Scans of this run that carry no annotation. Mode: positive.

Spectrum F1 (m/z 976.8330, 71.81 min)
{"moz": [293.2570, 311.2381, 339.3113, 341.3486, 367.3100, 621.5784, 625.5724, 627.6160, 629.6216, 631.6288, 649.5698, 651.6567, 653.6179, 655.6186, 657.7079, 675.5803, 677.6042, 703.7006, 705.6009, 941.9052, 959.8668],
 "height": [24, 49, 27, 27, 21, 27, 34, 83, 294, 1000, 147, 41, 130, 267, 56, 94, 189, 23, 24, 65, 873]}

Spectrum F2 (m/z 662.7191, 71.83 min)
{"moz": [95.0852, 97.1008, 109.1009, 284.2954, 326.3406, 338.3433, 340.3566, 354.3706, 356.3881, 393.4272, 662.7166],
 "height": [11, 11, 11, 14, 25, 10, 451, 15, 34, 13, 1000]}

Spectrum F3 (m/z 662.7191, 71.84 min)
{"moz": [284.2934, 326.4048, 338.4195, 340.4015, 341.4134, 354.3790, 356.3951, 607.5749, 627.8130, 632.7178, 644.7538, 645.7773],
 "height": [46, 63, 43, 1000, 61, 32, 135, 134, 40, 31, 207, 308]}

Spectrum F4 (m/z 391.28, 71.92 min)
{"moz": [113.0907, 149.0403, 166.9761, 261.0657, 279.1305, 373.3879],
 "height": [283, 1000, 198, 189, 943, 55]}

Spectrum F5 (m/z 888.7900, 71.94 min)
{"moz": [561.5430, 563.5118, 575.5421, 577.5528, 587.5406, 589.5545, 591.5431, 601.5431, 603.5665, 605.6049, 615.5618, 617.5790, 629.5424, 631.6127, 643.6246, 853.7854, 871.7479],
 "height": [78, 89, 198, 155, 43, 1000, 249, 206, 551, 26, 190, 270, 54, 54, 25, 79, 579]}

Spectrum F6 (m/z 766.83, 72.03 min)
{"moz": [173.1095, 201.1057, 202.1347, 493.4991, 521.6701, 625.6876, 694.8318, 708.7026, 711.7856, 713.9507, 730.7946, 731.8530, 748.8776, 749.8094],
 "height": [22, 76, 37, 23, 22, 36, 28, 22, 106, 31, 97, 252, 1000, 247]}

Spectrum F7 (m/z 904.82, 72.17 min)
{"moz": [576.5817, 577.6573, 578.6077, 602.7567, 603.7786, 604.6879, 605.5510, 606.4828, 631.6724, 632.6534, 633.6553, 869.9096, 887.0356, 887.9014],
 "height": [29, 39, 20, 21, 331, 1000, 983, 29, 31, 46, 62, 20, 43, 331]}

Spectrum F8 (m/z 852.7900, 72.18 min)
{"moz": [523.5522, 524.5378, 525.5322, 549.5113, 550.5826, 551.5829, 552.5791, 553.5386, 577.6441, 578.6203, 579.5588, 580.5414, 581.5395, 605.6382, 606.6029, 607.6113, 835.0885, 835.8804],
 "height": [106, 64, 47, 22, 81, 221, 479, 462, 209, 775, 1000, 59, 56, 20, 87, 187, 43, 130]}

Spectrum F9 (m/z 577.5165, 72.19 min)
{"moz": [93.0694, 95.0850, 97.0643, 97.1007, 99.0799, 107.0852, 109.1008, 111.0802, 111.1164, 113.0957, 121.1008, 123.1166, 125.0958, 125.1321, 135.1166, 137.1323, 139.1114, 149.1322, 151.1479, 153.1270, 163.1479, 165.1634, 167.1427, 177.1633, 179.1790, 191.1797, 205.1944, 221.2260, 239.2365, 247.2416, 265.2519, 313.2726, 577.5174],
 "height": [75, 606, 17, 263, 15, 75, 432, 25, 125, 16, 241, 217, 16, 31, 258, 100, 36, 130, 65, 31, 52, 56, 12, 20, 16, 16, 14, 28, 146, 112, 211, 18, 1000]}

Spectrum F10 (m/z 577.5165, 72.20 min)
{"moz": [123.1517, 135.1143, 149.1251, 151.1549, 163.2082, 165.2094, 177.1733, 221.2681, 237.2397, 239.2670, 247.2526, 265.2673, 293.2791, 297.3120, 313.3193, 321.3144, 341.3179, 503.5319, 559.5972],
 "height": [64, 110, 66, 76, 43, 65, 29, 49, 69, 447, 214, 1000, 71, 29, 280, 186, 69, 120, 87]}

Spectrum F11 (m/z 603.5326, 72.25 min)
{"moz": [91.0537, 93.0695, 95.0851, 97.0645, 97.1007, 99.0800, 107.0852, 109.1009, 111.0801, 111.1165, 113.0956, 121.1009, 123.1166, 125.0958, 125.1321, 127.1114, 135.1166, 136.1200, 137.1323, 139.1114, 147.1168, 149.1322, 153.1271, 163.1478, 165.1634, 167.1426, 177.1635, 179.1792, 191.1792, 205.1946, 247.2417, 263.2365, 265.2520, 339.2885, 576.6434, 603.5331],
 "height": [21, 137, 661, 29, 366, 31, 150, 460, 51, 189, 24, 479, 227, 32, 31, 22, 485, 18, 100, 60, 17, 248, 58, 110, 89, 23, 41, 26, 33, 27, 220, 20, 381, 40, 87, 1000]}

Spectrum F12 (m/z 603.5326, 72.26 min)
{"moz": [135.1464, 137.1466, 149.1331, 151.1608, 153.1878, 163.1760, 165.1998, 179.1836, 191.2075, 237.2762, 245.2372, 247.2479, 263.2573, 265.2716, 265.9078, 293.3149, 319.3181, 321.3694, 323.3864, 339.3308, 341.3211, 347.3343, 367.3702, 511.5883, 529.5778, 547.6266, 585.6756],
 "height": [102, 28, 82, 49, 21, 49, 43, 20, 28, 35, 34, 247, 50, 1000, 35, 40, 72, 228, 28, 373, 27, 36, 45, 23, 192, 65, 119]}

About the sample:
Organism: Homo sapiens
Mass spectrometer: LTQ Orbitrap Velos
Time: 48 h
Method: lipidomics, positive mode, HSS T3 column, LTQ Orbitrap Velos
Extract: MPLEx chloroform phase (lipids)
Material: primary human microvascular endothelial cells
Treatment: mock infection
Dataset: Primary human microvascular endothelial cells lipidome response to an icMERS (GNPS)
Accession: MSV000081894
